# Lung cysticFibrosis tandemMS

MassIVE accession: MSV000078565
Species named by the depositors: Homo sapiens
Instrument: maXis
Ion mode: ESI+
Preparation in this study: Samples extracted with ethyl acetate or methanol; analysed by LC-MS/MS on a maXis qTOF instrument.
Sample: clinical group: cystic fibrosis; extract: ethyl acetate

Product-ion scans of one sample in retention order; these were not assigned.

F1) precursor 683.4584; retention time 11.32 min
```
681.3987 [100]
305.1487 [67]
598.3232 [67]
276.1960 [63]
340.0017 [63]
518.8340 [62]
585.8770 [62]
226.9625 [61]
613.3404 [57]
678.6002 [56]
265.9608 [55]
311.2838 [55]
634.5810 [54]
314.2746 [52]
523.2527 [52]
156.0736 [51]
582.1413 [51]
269.3028 [49]
505.4757 [49]
559.3613 [49]
634.6762 [49]
411.2428 [48]
216.9207 [47]
482.2699 [47]
617.3673 [47]
618.5656 [47]
641.4958 [47]
343.9051 [46]
199.1649 [45]
249.9283 [45]
294.1683 [45]
464.8705 [45]
615.3240 [45]
661.4774 [45]
681.3394 [45]
203.0782 [44]
```

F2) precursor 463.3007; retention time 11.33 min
```
463.2986 [100]
461.1931 [16]
461.2726 [16]
393.2098 [15]
149.0208 [13]
452.2729 [12]
293.1796 [11]
137.0579 [10]
321.0935 [10]
349.9117 [10]
380.1234 [10]
262.1165 [9]
385.2724 [9]
417.3308 [9]
419.3188 [9]
461.1546 [9]
276.3084 [9]
423.2553 [9]
190.9216 [9]
331.2255 [9]
395.2163 [9]
433.2763 [9]
226.9497 [8]
271.8029 [8]
415.2466 [8]
328.9988 [8]
401.3937 [8]
207.1040 [8]
326.9415 [8]
337.2048 [8]
391.1641 [8]
353.7741 [7]
397.3066 [7]
```

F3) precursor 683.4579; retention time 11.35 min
```
317.2089 [100]
681.6147 [77]
614.5480 [67]
216.9200 [53]
639.3964 [52]
469.3337 [50]
214.1227 [49]
568.1570 [45]
613.3383 [45]
681.4880 [45]
614.3522 [44]
665.3822 [44]
222.1500 [43]
571.1152 [42]
123.1124 [41]
216.1332 [41]
265.9647 [41]
603.3169 [40]
611.3774 [40]
629.2399 [39]
550.4850 [39]
680.5192 [39]
458.2796 [38]
597.3212 [38]
181.0973 [37]
427.3295 [37]
441.3016 [37]
601.3638 [37]
613.2776 [37]
454.3400 [36]
632.6380 [36]
681.3291 [36]
452.3745 [35]
249.2086 [34]
576.5578 [34]
598.3233 [34]
```

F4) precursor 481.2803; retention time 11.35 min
```
439.3177 [100]
441.2986 [75]
127.1432 [42]
141.0532 [42]
420.2401 [42]
195.1312 [37]
344.2373 [37]
139.1059 [37]
313.0203 [37]
443.0544 [35]
248.1639 [35]
375.1823 [34]
166.0914 [33]
395.1207 [33]
238.2484 [33]
247.2026 [33]
361.0860 [33]
478.7810 [32]
479.4124 [32]
278.0938 [31]
479.2385 [31]
419.0012 [31]
216.9295 [30]
448.3466 [30]
479.3602 [29]
275.1555 [28]
448.2624 [28]
277.9313 [27]
479.2818 [27]
479.3166 [27]
184.0948 [27]
479.1468 [27]
291.2275 [25]
443.3058 [25]
478.3240 [25]
434.3247 [25]
```

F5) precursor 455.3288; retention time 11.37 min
```
453.3344 [100]
453.2211 [17]
453.2655 [16]
417.2441 [12]
420.7545 [11]
453.4178 [11]
369.3252 [11]
415.2714 [11]
451.9518 [10]
353.1536 [10]
158.9608 [10]
238.2977 [9]
293.2889 [9]
330.7010 [9]
371.1665 [9]
385.2181 [9]
389.1741 [9]
329.0786 [9]
305.2413 [9]
348.3062 [9]
453.2332 [9]
222.8535 [8]
315.1573 [8]
320.8622 [8]
323.1470 [8]
369.1417 [8]
411.1706 [8]
289.0962 [8]
125.8605 [8]
303.9288 [8]
415.2065 [8]
420.3424 [8]
317.0320 [8]
373.3007 [8]
452.3948 [8]
189.0488 [7]
```

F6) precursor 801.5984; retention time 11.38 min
```
665.5138 [100]
799.4772 [92]
184.0703 [80]
226.9505 [79]
430.9055 [78]
441.3022 [78]
798.6392 [75]
635.2935 [74]
265.9612 [69]
456.3060 [66]
507.8138 [62]
508.9487 [62]
349.1013 [61]
489.3302 [60]
198.9742 [59]
798.6765 [59]
447.1094 [58]
468.0807 [56]
471.2973 [53]
295.1863 [51]
798.4874 [51]
255.0880 [50]
670.4165 [50]
759.5208 [50]
779.8209 [49]
615.5023 [48]
149.0386 [47]
227.2138 [47]
498.8895 [47]
277.9946 [46]
445.1344 [46]
170.0584 [45]
386.2771 [45]
185.0747 [44]
256.9618 [44]
273.2121 [43]
```

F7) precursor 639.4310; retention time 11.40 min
```
348.3584 [100]
281.1616 [69]
636.9026 [68]
160.9704 [67]
441.3023 [66]
294.9097 [64]
310.3163 [64]
528.8251 [64]
127.0374 [63]
227.9583 [62]
340.3179 [62]
621.6085 [62]
226.9561 [61]
507.1777 [59]
115.0569 [58]
200.9493 [58]
338.2730 [58]
570.3224 [58]
507.1374 [57]
548.9932 [57]
391.1923 [53]
637.3365 [53]
266.9642 [52]
379.2711 [52]
158.9736 [51]
255.9404 [51]
364.9321 [51]
571.3157 [51]
603.6160 [51]
348.0911 [50]
155.0685 [49]
244.1253 [49]
377.0968 [49]
635.6484 [49]
636.4282 [49]
637.3911 [49]
```

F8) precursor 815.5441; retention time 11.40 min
```
184.0715 [100]
611.1226 [61]
226.9476 [47]
362.9377 [47]
709.2214 [42]
419.3480 [40]
337.9291 [39]
363.9465 [39]
814.0399 [39]
455.2998 [38]
732.4670 [38]
265.9585 [37]
566.8972 [37]
401.2310 [36]
395.3309 [35]
407.0944 [34]
125.1340 [34]
282.2769 [34]
389.2194 [34]
493.4143 [34]
678.9020 [33]
681.5432 [33]
813.4689 [33]
711.7457 [32]
743.5737 [32]
812.5854 [32]
279.2367 [31]
441.2354 [31]
472.8234 [31]
544.8662 [31]
813.5661 [31]
420.9792 [31]
553.8940 [31]
751.4663 [31]
769.5832 [31]
584.2184 [30]
```

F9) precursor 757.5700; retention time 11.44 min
```
184.0708 [100]
755.4567 [69]
226.9508 [47]
352.9050 [34]
158.9646 [30]
728.4540 [23]
282.9485 [22]
309.1637 [22]
689.3599 [21]
728.9427 [21]
239.9617 [21]
229.2030 [20]
243.9476 [19]
248.2013 [19]
420.8763 [19]
307.8987 [18]
557.9127 [18]
693.5293 [18]
715.6984 [18]
754.6177 [18]
696.4559 [18]
754.4399 [18]
259.0685 [17]
692.5339 [17]
700.6836 [17]
755.7574 [17]
729.4907 [17]
136.0094 [16]
625.9250 [16]
754.5736 [16]
229.0434 [16]
246.1494 [16]
591.1325 [16]
605.8945 [16]
663.0744 [16]
755.5660 [16]
```

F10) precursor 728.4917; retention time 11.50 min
```
226.9520 [100]
724.5535 [99]
685.4517 [85]
725.4230 [81]
648.9756 [69]
159.9798 [64]
415.3645 [61]
726.4887 [61]
295.2033 [59]
200.1011 [57]
313.2669 [56]
725.5667 [56]
725.6462 [56]
388.9836 [55]
428.2267 [55]
645.2963 [55]
365.1465 [54]
665.5007 [53]
619.4075 [52]
548.6245 [51]
318.1593 [50]
419.2580 [50]
430.9180 [49]
660.3884 [49]
461.0396 [48]
555.5381 [48]
724.6047 [48]
693.4883 [47]
446.8905 [45]
720.0170 [45]
349.1829 [44]
369.3557 [44]
688.9221 [44]
279.1301 [42]
320.8692 [42]
545.4742 [42]
```

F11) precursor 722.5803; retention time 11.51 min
```
226.9497 [100]
447.9023 [80]
705.4825 [62]
657.3621 [59]
656.6257 [58]
720.1290 [55]
265.9701 [54]
685.4350 [54]
317.2090 [50]
563.3258 [48]
232.9868 [47]
498.0782 [47]
147.0801 [46]
158.9648 [46]
496.2816 [46]
584.7943 [46]
658.6256 [46]
275.0302 [45]
498.8980 [44]
660.3116 [44]
678.4451 [44]
719.6806 [44]
448.8904 [43]
582.4105 [43]
699.4684 [43]
720.3959 [43]
674.4763 [43]
720.5065 [43]
186.0788 [42]
409.2604 [42]
430.9158 [42]
453.9417 [42]
489.4664 [42]
719.4725 [42]
256.9660 [41]
609.3968 [41]
```

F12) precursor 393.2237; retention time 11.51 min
```
391.2462 [100]
159.1580 [78]
140.0249 [75]
207.0927 [74]
255.9306 [67]
335.3371 [67]
194.1266 [63]
376.1620 [60]
391.2306 [60]
349.1383 [59]
167.0312 [58]
391.1895 [58]
251.0431 [57]
260.7173 [57]
268.9667 [57]
239.2076 [56]
149.0215 [52]
256.0547 [52]
317.1983 [52]
269.8059 [48]
158.9623 [47]
206.9152 [46]
296.1954 [46]
390.8338 [46]
265.9590 [44]
391.3165 [41]
```

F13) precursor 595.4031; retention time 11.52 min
```
526.2965 [100]
525.2901 [83]
226.9545 [44]
501.6812 [39]
111.0462 [39]
173.0890 [37]
369.2180 [37]
257.1319 [35]
509.2896 [34]
593.3376 [34]
593.3792 [34]
174.0798 [33]
304.9736 [32]
158.9675 [32]
253.8755 [30]
323.9162 [30]
170.0946 [30]
492.5347 [29]
541.2632 [29]
591.4622 [29]
163.1077 [29]
254.2814 [29]
592.3672 [28]
592.5707 [27]
577.5712 [27]
458.2585 [26]
347.1717 [25]
524.5098 [25]
361.1505 [25]
132.9871 [24]
256.2776 [23]
479.9399 [23]
527.2975 [23]
526.0009 [22]
592.8323 [22]
```

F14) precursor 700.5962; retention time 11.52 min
```
264.2673 [100]
682.5591 [62]
520.5076 [53]
683.5537 [52]
252.2665 [47]
430.9167 [36]
226.9516 [34]
158.9628 [26]
282.2788 [20]
521.5070 [19]
265.2698 [18]
566.8846 [16]
498.8944 [16]
490.4956 [14]
631.5286 [11]
630.3085 [10]
256.0197 [9]
412.9595 [9]
520.1721 [8]
182.9225 [8]
635.3584 [8]
253.2709 [8]
487.2549 [8]
493.2900 [8]
586.3589 [8]
687.7057 [7]
205.7663 [7]
221.2259 [7]
456.2717 [7]
698.4948 [7]
698.5637 [7]
243.9386 [7]
256.2612 [7]
257.0936 [7]
265.9766 [7]
684.5569 [7]
```

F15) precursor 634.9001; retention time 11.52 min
```
430.9085 [100]
226.9507 [82]
362.9266 [52]
197.9726 [29]
268.2948 [26]
364.9336 [24]
294.9419 [21]
498.9066 [20]
632.5547 [19]
631.2780 [19]
252.8020 [18]
215.0875 [17]
280.2646 [17]
598.3820 [17]
339.0232 [17]
429.4462 [17]
569.3120 [17]
456.1527 [16]
286.3127 [16]
617.4225 [16]
570.3234 [16]
250.2525 [15]
289.2111 [15]
632.4549 [15]
115.0909 [15]
431.9483 [15]
598.3187 [14]
631.4729 [14]
373.3235 [14]
616.7069 [14]
633.3801 [14]
293.9569 [13]
283.2870 [13]
351.1784 [13]
430.9606 [13]
590.4030 [13]
```

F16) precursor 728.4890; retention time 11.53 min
```
665.4916 [100]
660.3372 [72]
226.9487 [69]
725.4863 [47]
726.7698 [47]
345.9264 [46]
184.0760 [45]
725.2863 [45]
726.6066 [43]
265.9687 [42]
393.2012 [42]
284.9033 [41]
286.1168 [41]
505.1451 [41]
725.5904 [41]
526.3522 [40]
667.5551 [40]
686.4281 [40]
416.3219 [40]
215.1167 [38]
724.5681 [37]
343.0425 [37]
693.3310 [37]
469.9418 [36]
324.1561 [35]
724.6849 [35]
173.0812 [34]
501.2935 [34]
422.8791 [33]
657.3767 [33]
698.9792 [33]
715.8483 [33]
493.5463 [32]
725.4177 [32]
209.0757 [31]
435.1297 [31]
```

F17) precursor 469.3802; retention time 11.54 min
```
265.9604 [100]
129.9847 [58]
226.9523 [56]
467.2402 [29]
345.1493 [27]
467.3194 [26]
383.1826 [21]
385.2448 [21]
147.0727 [21]
312.0282 [21]
151.9696 [20]
202.0587 [20]
387.7127 [20]
467.3657 [19]
466.3394 [19]
459.9076 [19]
248.1261 [17]
433.9720 [17]
196.9752 [17]
401.9197 [17]
244.8433 [17]
266.9662 [17]
300.2767 [17]
373.4615 [17]
399.8404 [17]
241.2084 [16]
292.9580 [16]
394.8475 [16]
443.2928 [16]
466.2438 [16]
333.9391 [16]
381.1167 [15]
272.8369 [15]
```

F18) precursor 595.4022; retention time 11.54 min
```
525.2891 [100]
593.4056 [35]
393.9151 [34]
593.3314 [33]
200.0952 [33]
141.0507 [31]
187.0895 [31]
470.3969 [31]
220.0760 [30]
390.4244 [30]
553.0595 [30]
593.8726 [30]
349.1230 [29]
266.2781 [28]
369.1563 [28]
407.3303 [27]
495.1647 [27]
193.0440 [27]
282.9585 [27]
459.8820 [26]
547.2778 [26]
548.2847 [26]
259.1165 [26]
425.3245 [26]
593.1561 [26]
525.1883 [25]
565.1776 [25]
280.9941 [25]
362.9102 [25]
403.3848 [24]
511.2754 [24]
429.3673 [24]
577.5848 [24]
203.1291 [23]
265.9633 [23]
565.4756 [23]
```

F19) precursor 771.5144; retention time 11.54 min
```
184.0716 [100]
158.9617 [80]
226.9515 [61]
498.9010 [46]
362.9223 [30]
769.4405 [30]
430.9122 [29]
769.4822 [29]
768.5845 [25]
769.6599 [25]
525.2795 [20]
635.8692 [20]
708.4675 [19]
498.3618 [17]
300.1664 [17]
769.7188 [17]
207.0265 [16]
282.1125 [16]
263.0738 [16]
634.9457 [16]
702.8767 [16]
754.6201 [16]
122.1033 [15]
185.0785 [15]
499.9140 [15]
431.9642 [15]
465.3721 [15]
566.8863 [14]
725.6054 [14]
469.9185 [14]
692.1519 [14]
697.5799 [14]
769.5930 [14]
638.9281 [14]
684.3178 [14]
489.2413 [13]
```

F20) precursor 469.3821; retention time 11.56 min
```
265.9609 [100]
129.9883 [50]
467.2545 [47]
243.9383 [44]
267.9657 [44]
308.7965 [38]
171.0637 [37]
275.1091 [35]
467.0605 [35]
284.1915 [35]
456.3393 [34]
251.1501 [34]
173.0862 [32]
303.1104 [32]
452.3953 [32]
239.1439 [31]
467.3959 [31]
226.9433 [30]
399.1645 [30]
275.2015 [29]
358.9982 [29]
287.1236 [29]
450.1343 [28]
172.1113 [28]
195.9574 [28]
336.9344 [28]
116.0511 [27]
219.1709 [26]
285.0709 [26]
266.9603 [26]
401.2101 [26]
401.2620 [26]
300.9874 [25]
200.9516 [25]
381.1496 [25]
```

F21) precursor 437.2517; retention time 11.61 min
```
95.0918 [100]
356.3953 [84]
370.8755 [70]
252.8738 [68]
181.0173 [67]
320.8553 [66]
435.2630 [64]
435.2202 [63]
269.7278 [61]
302.2423 [61]
242.1864 [58]
368.9891 [58]
160.2065 [57]
300.9749 [57]
328.4042 [55]
351.1676 [54]
435.1302 [54]
218.1829 [53]
239.1832 [53]
435.1846 [53]
411.9054 [49]
242.0718 [47]
349.1796 [47]
435.3128 [47]
```

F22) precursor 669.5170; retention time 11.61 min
```
667.3983 [100]
129.9877 [59]
666.5756 [58]
666.4944 [52]
667.5316 [52]
226.9506 [52]
362.9224 [48]
292.1591 [44]
468.5719 [42]
158.9639 [42]
531.2114 [41]
666.4600 [40]
224.1118 [39]
463.7867 [38]
327.2155 [38]
551.8171 [37]
632.1138 [37]
295.9664 [36]
667.0934 [36]
227.1960 [35]
311.2879 [35]
605.9254 [35]
167.0829 [34]
603.5036 [34]
624.4391 [34]
227.9523 [33]
189.0845 [32]
265.9628 [32]
500.9156 [32]
153.0560 [31]
469.3259 [31]
291.9924 [30]
446.8952 [30]
522.4485 [30]
634.8679 [30]
296.1958 [30]
```

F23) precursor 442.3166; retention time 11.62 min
```
129.9896 [100]
439.3777 [73]
388.2114 [70]
408.1629 [69]
201.0508 [66]
275.1071 [65]
137.0955 [64]
372.0719 [64]
399.2467 [63]
371.2320 [61]
163.1460 [60]
345.1502 [59]
423.2847 [59]
217.0969 [58]
251.9521 [58]
342.3653 [56]
419.2544 [55]
427.3014 [55]
179.0739 [51]
353.1090 [51]
261.1258 [50]
440.2289 [49]
240.1133 [46]
304.9843 [46]
235.1146 [45]
421.3958 [45]
364.1819 [44]
```

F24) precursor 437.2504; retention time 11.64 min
```
435.2709 [100]
300.9761 [92]
308.2133 [92]
435.3954 [92]
347.1561 [90]
162.9959 [88]
382.3651 [87]
365.9986 [85]
200.8447 [82]
203.1180 [82]
227.1058 [82]
227.1987 [80]
434.3831 [78]
358.9535 [77]
307.1106 [73]
393.1974 [73]
227.0788 [70]
268.1648 [68]
351.1076 [68]
434.2670 [68]
281.2815 [67]
280.1714 [65]
135.0022 [60]
271.1573 [60]
266.1746 [58]
```

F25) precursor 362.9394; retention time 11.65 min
```
226.9505 [100]
158.9636 [84]
361.1477 [25]
295.0222 [9]
294.9368 [8]
189.0925 [8]
111.1175 [7]
149.0216 [7]
213.8551 [7]
293.2071 [7]
298.1950 [7]
360.1682 [7]
360.3495 [7]
292.9584 [6]
361.2678 [6]
126.9722 [6]
263.1871 [6]
296.1749 [6]
217.1026 [6]
257.9333 [6]
205.8035 [5]
215.1021 [5]
278.0675 [5]
361.2184 [5]
229.7488 [5]
341.9638 [5]
361.0220 [5]
222.9456 [5]
321.2007 [5]
```

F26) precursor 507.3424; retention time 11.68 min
```
437.2360 [100]
441.2934 [63]
505.2470 [48]
285.2802 [41]
437.9157 [37]
171.0851 [35]
225.1288 [33]
239.1774 [31]
339.9771 [30]
422.9578 [30]
439.0655 [30]
442.2646 [30]
330.2098 [29]
452.2869 [28]
271.1219 [28]
279.9223 [28]
442.1098 [28]
474.8941 [27]
505.3165 [27]
449.2161 [27]
131.0672 [26]
133.0838 [26]
495.2550 [26]
504.2792 [26]
226.9477 [25]
244.1505 [25]
258.2535 [25]
382.1830 [25]
442.3055 [25]
142.0620 [25]
273.0581 [25]
200.9523 [24]
291.1910 [24]
365.3146 [24]
496.8015 [24]
375.2104 [23]
```

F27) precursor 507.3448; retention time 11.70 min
```
437.2354 [100]
505.3047 [86]
226.9504 [66]
304.9767 [57]
505.1953 [54]
421.2411 [47]
177.1120 [46]
477.4642 [46]
245.1649 [45]
504.8333 [45]
504.3283 [44]
381.1958 [42]
232.1257 [39]
247.1454 [38]
279.3368 [38]
469.3197 [38]
496.3226 [38]
309.1263 [38]
438.2365 [37]
225.1318 [36]
441.3001 [36]
394.3944 [36]
396.2219 [36]
417.2368 [35]
315.1826 [34]
448.3773 [34]
293.1361 [33]
467.2512 [33]
265.9772 [32]
270.0975 [32]
199.0896 [31]
504.2881 [30]
504.7036 [30]
236.9947 [29]
```

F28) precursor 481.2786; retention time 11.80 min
```
441.2956 [100]
411.3212 [41]
398.2946 [40]
305.1541 [32]
308.9715 [30]
232.1310 [29]
433.2925 [28]
269.1004 [28]
128.9481 [27]
173.0837 [27]
249.1081 [27]
243.1219 [26]
149.0239 [26]
315.1746 [26]
479.1554 [26]
279.1963 [25]
167.0645 [24]
381.1869 [24]
239.1551 [23]
131.0576 [22]
271.7045 [22]
163.1076 [22]
407.2101 [21]
479.2425 [21]
478.3283 [21]
256.8351 [20]
356.1843 [20]
201.0730 [19]
343.2192 [19]
412.3233 [18]
413.3353 [18]
442.2972 [16]
479.3136 [16]
```

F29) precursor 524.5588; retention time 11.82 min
```
268.3000 [100]
521.3226 [72]
256.2607 [69]
522.5838 [66]
521.8154 [59]
518.8339 [59]
247.1087 [57]
321.8603 [57]
329.1936 [57]
381.3460 [56]
330.1364 [55]
108.0808 [52]
437.2442 [51]
458.9441 [51]
522.8054 [51]
219.9167 [50]
199.0946 [48]
312.2041 [48]
477.4192 [48]
485.3416 [47]
420.2603 [46]
158.9671 [44]
249.2273 [43]
522.2654 [43]
121.0614 [42]
276.1562 [42]
284.0473 [42]
95.0256 [42]
149.0554 [42]
254.9827 [42]
370.2352 [42]
460.6504 [42]
269.2961 [41]
318.9899 [40]
371.8792 [40]
467.2497 [40]
```

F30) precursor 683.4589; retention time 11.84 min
```
613.3450 [100]
615.4998 [97]
681.5791 [92]
681.4845 [84]
430.9154 [72]
158.9649 [60]
217.9389 [54]
223.0734 [53]
200.1237 [52]
122.0970 [51]
429.0878 [51]
252.8781 [50]
297.1654 [50]
655.6884 [49]
226.9452 [47]
432.7924 [47]
515.1569 [47]
651.1724 [47]
680.4769 [47]
135.0045 [46]
209.0557 [46]
311.9234 [46]
462.3650 [46]
599.8724 [46]
619.5316 [46]
236.0372 [45]
298.9239 [45]
199.1567 [44]
519.3242 [44]
431.9320 [43]
547.5153 [43]
616.8605 [43]
615.2704 [42]
173.0760 [42]
347.2526 [42]
165.0906 [41]
```
